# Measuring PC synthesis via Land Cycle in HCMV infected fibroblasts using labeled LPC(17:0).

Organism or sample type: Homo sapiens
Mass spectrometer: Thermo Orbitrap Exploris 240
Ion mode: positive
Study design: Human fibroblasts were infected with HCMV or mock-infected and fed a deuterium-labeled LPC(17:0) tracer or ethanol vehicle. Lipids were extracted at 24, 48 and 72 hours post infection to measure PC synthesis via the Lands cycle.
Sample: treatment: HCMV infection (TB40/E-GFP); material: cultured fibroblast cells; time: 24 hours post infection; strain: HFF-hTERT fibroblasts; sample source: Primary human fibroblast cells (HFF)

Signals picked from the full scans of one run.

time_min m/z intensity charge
8.33 616.4631 1.2e5 -
8.33 563.5028 1.1e5 -
8.33 818.7009 8.3e4 -
8.34 598.5405 3.7e5 1
8.34 682.6342 3.3e5 1
8.34 660.5562 2.6e5 1
8.34 839.5609 1.1e5 -
8.35 846.6231 2.8e5 -
8.35 626.5868 2.5e5 1
8.35 893.6248 2.3e5 -
8.35 822.6635 2.2e5 -
8.35 744.6502 2.1e5 -
8.35 853.6939 1.5e5 -
8.35 1172.8002 1.3e5 -
8.35 339.2892 1.2e5 -
8.35 610.4097 8.4e4 -
8.36 1075.8715 3.1e5 1
8.36 632.5977 3.1e5 1
8.36 956.7384 1.7e5 -
8.36 785.6524 1.6e5 -
8.37 796.5833 5.4e5 1
8.37 1150.8203 2.3e5 1
8.37 830.6532 1.9e5 -
8.37 654.5798 1.4e5 -
8.37 792.6380 1.3e5 -
8.37 666.5799 1.2e5 -
8.37 887.8030 1.2e5 -
8.38 824.6521 7.8e5 1
8.38 786.6824 5.1e5 -
8.38 808.6641 4.8e5 -
8.38 636.5566 4.6e5 1
8.38 897.6359 3.7e5 1
8.38 644.5976 3.4e5 1
8.38 720.6506 3.3e5 1
8.38 812.6703 2.2e5 -
8.38 889.6495 1.3e5 -
8.38 572.4886 1.1e5 -
8.38 251.1641 1.1e5 -
8.38 1064.7216 1.0e5 -
8.38 818.5632 9.2e4 -
8.38 503.3559 7.2e4 -
8.39 641.5466 4.0e5 -
8.39 696.6138 2.5e5 1
8.39 601.5205 2.2e5 1
8.39 641.5118 2.2e5 1
8.39 895.6268 2.0e5 -
8.39 658.5896 1.8e5 -
8.39 858.6806 1.7e5 -
8.39 537.5353 8.3e4 -
8.39 399.3380 6.4e4 -
8.40 594.5819 7.5e5 1
8.40 1000.7661 5.3e5 1
8.40 635.4649 4.8e5 1
8.40 695.7029 2.9e5 1
8.40 1022.7480 2.8e5 -
8.40 597.5084 2.7e5 1
8.40 1215.9932 2.6e5 1
8.40 651.6149 1.2e5 -
8.41 636.5925 3.5e5 1
8.41 616.5636 3.1e5 1
8.41 872.6362 1.9e5 1
8.41 828.5861 1.5e5 1
8.41 772.5865 1.3e5 -
8.41 687.4779 1.2e5 -
8.41 784.5102 7.3e4 -
8.43 657.5856 8.3e5 -
8.43 637.6241 2.6e5 1
8.43 852.6911 1.7e5 -
8.43 972.6446 1.5e5 -
8.43 693.5639 1.4e5 -
8.43 1244.0236 1.2e5 -
8.43 626.2345 1.0e5 -
8.43 815.5638 9.8e4 -
8.43 537.1658 9.1e4 -
8.43 738.7172 7.0e4 -
8.44 812.6985 6.7e5 -
8.44 834.6803 5.0e5 -
8.44 811.6666 4.9e5 -
8.44 806.6063 4.3e5 1
8.44 830.7074 2.1e5 -
8.44 913.8178 1.2e5 -
8.44 531.2716 1.0e5 -
8.44 730.5386 1.0e5 -
8.44 660.4885 1.0e5 -
8.44 477.9431 1.0e5 -
8.44 605.5501 8.0e4 -
8.44 762.6317 7.8e4 -
8.45 776.6442 2.6e5 -
8.45 569.5138 1.7e5 -
8.45 663.4954 1.6e5 1
8.45 624.5561 1.3e5 -
8.45 767.5783 7.8e4 -
8.45 708.6501 6.5e4 -
8.46 820.6633 7.5e5 1
8.46 798.6820 6.6e5 1
8.46 822.5984 5.0e5 1
8.46 656.6181 4.7e5 1
8.46 628.5866 2.6e5 1
8.46 669.5782 2.0e5 -
8.46 862.6849 1.8e5 -
